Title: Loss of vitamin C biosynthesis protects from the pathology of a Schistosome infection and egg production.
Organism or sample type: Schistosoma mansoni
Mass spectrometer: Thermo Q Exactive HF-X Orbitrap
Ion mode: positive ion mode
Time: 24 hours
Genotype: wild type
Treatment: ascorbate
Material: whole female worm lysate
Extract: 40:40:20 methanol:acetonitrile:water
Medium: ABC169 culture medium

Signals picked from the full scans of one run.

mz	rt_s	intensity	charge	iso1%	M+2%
372.242	373	2.0e6	-	-	-
116.071	374	1.2e9	1	0	-
70.065	374	6.5e7	1	1	-
130.159	374	4.9e7	-	-	-
117.067	376	2.1e6	-	-	-
116.071	377	1.3e9	1	5	-
70.065	377	6.1e7	1	1	-
130.159	378	2.3e8	1	5	-
298.153	378	6.8e6	1	9	4
118.086	381	8.0e7	-	-	-
354.168	381	1.8e7	1	11	3
116.067	381	3.0e6	-	-	-
134.117	382	5.1e6	-	-	-
239.111	382	2.6e6	-	-	-
199.180	382	2.0e6	-	-	-
146.117	384	1.1e8	1	5	-
87.044	384	1.2e7	1	2	-
118.122	384	7.5e6	-	-	-
239.106	386	2.8e8	1	7	3
477.203	386	6.1e6	1	19	8
178.122	386	2.4e6	1	9	-
100.112	387	7.9e6	1	5	-
499.185	387	6.5e6	1	16	9
118.086	389	9.2e7	-	-	-
277.062	389	4.8e7	1	5	3
261.088	389	2.7e7	1	6	3
118.123	390	3.0e8	1	6	-
200.164	390	7.5e6	1	7	-
118.086	391	4.7e7	-	-	-
158.154	391	2.5e7	1	5	-
297.158	392	8.7e6	1	3	3
170.128	393	2.1e6	-	-	-
182.081	394	1.6e7	-	-	-
178.134	395	2.6e7	1	4	-
74.096	395	5.0e6	-	-	-
118.086	397	4.1e7	-	-	-
162.112	397	3.3e7	1	4	-
165.051	397	1.2e7	1	2	6
181.028	397	1.1e7	1	3	-
74.096	399	1.3e7	1	3	-
104.107	400	6.4e6	-	-	-
123.044	400	4.2e6	1	3	-
118.086	401	5.2e7	-	-	-
182.081	401	4.6e7	1	6	-
74.096	401	1.1e7	1	3	-
136.076	401	1.0e7	1	3	-
146.117	401	3.3e6	-	-	-
91.054	401	2.5e6	1	5	-
104.107	402	2.8e7	-	-	-
165.054	402	6.5e6	1	4	-
139.050	403	5.6e6	1	2	-
83.060	406	4.6e6	-	-	-
104.107	408	1.4e8	-	-	-
104.107	410	2.7e8	1	5	-
104.107	413	2.7e8	1	5	-
104.107	415	3.9e8	1	6	-
118.086	415	3.0e7	-	-	-
104.107	417	1.2e7	-	-	-
118.086	418	2.2e7	-	-	-
104.107	419	4.5e8	1	6	-
122.081	419	8.9e6	1	2	-
116.071	421	2.5e7	-	-	-
104.107	422	5.3e8	1	5	-
118.086	422	1.7e7	-	-	-
166.053	423	5.4e6	-	-	-
104.107	425	4.6e8	1	0	-
118.086	425	1.9e7	-	-	-
104.107	426	4.3e8	1	0	-
90.055	426	3.3e6	-	-	-
250.050	426	3.3e6	-	-	-
105.110	427	2.6e7	1	1	-
122.081	427	5.8e6	-	-	-
104.107	429	5.0e8	1	0	-
132.077	429	1.7e7	-	-	-
104.127	431	3.2e6	-	-	-
132.065	434	6.2e6	1	4	-
90.055	435	8.6e7	-	-	-
120.065	436	2.7e7	-	-	-
104.109	436	2.3e6	-	-	-
132.077	439	9.3e7	-	-	-
258.186	440	2.2e6	-	-	-
104.107	441	3.2e8	-	-	-
90.055	441	1.5e8	-	-	-
132.077	441	9.0e7	-	-	-
537.193	441	1.0e7	1	19	4
515.211	441	4.7e6	1	16	-
336.087	441	4.2e6	1	6	-
553.167	441	2.1e6	-	-	-
258.110	442	6.4e8	1	8	1
280.092	442	1.2e8	1	5	-
296.066	442	6.4e7	1	4	3
102.055	442	6.8e6	1	4	-
221.018	442	4.1e6	1	7	-
184.073	442	4.1e6	1	5	-
90.055	443	2.3e8	-	-	-
120.065	443	5.9e7	1	2	-
74.060	443	3.8e6	-	-	-
484.113	444	2.3e6	1	23	-
90.055	446	2.3e8	1	2	-
130.050	446	1.3e7	-	-	-
